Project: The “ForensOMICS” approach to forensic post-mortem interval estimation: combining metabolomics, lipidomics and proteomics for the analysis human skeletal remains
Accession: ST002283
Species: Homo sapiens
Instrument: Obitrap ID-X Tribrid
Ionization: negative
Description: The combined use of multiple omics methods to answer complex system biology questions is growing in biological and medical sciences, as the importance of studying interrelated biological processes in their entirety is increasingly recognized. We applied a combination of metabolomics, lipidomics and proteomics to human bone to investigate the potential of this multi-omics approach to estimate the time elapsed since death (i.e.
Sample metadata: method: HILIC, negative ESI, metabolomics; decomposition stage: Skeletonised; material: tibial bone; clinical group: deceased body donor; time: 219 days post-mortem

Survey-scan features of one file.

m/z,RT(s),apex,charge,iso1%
957.652,326,3.5e4,1,87
474.356,326,3.1e4,-,-
696.550,327,1.2e5,1,47
633.495,327,2.9e4,-,-
845.543,327,6.1e4,1,61
535.374,329,8.1e4,-,-
1191.764,329,7.7e4,1,94
632.359,329,4.5e4,-,-
518.383,329,1.4e5,1,37
1139.696,329,9.8e4,1,74
472.377,329,9.0e4,1,32
817.530,329,3.3e4,-,-
510.350,329,3.3e4,-,-
915.595,329,2.8e4,-,-
1129.667,330,1.1e5,1,90
616.496,330,6.2e4,1,43
629.441,330,3.4e4,1,43
683.421,331,6.7e4,-,-
453.429,331,6.2e4,1,28
584.487,331,4.1e4,1,37
679.523,331,3.5e4,-,-
517.460,331,4.0e4,1,44
497.261,331,3.6e4,-,-
1103.225,331,2.8e4,1,92
601.478,331,2.7e4,-,-
467.445,332,1.6e5,1,33
1107.683,332,6.8e4,1,84
1118.714,332,2.9e4,-,-
614.498,332,2.9e4,-,-
885.590,333,9.2e4,-,-
1081.665,333,4.9e4,-,-
1053.636,333,3.5e4,1,61
673.490,333,2.8e4,-,-
440.887,333,2.7e4,-,-
519.403,334,1.5e5,1,40
677.521,334,5.0e4,1,46
707.516,334,3.8e4,1,68
582.399,334,3.8e4,-,-
555.380,334,3.5e4,1,40
642.511,334,3.4e4,-,-
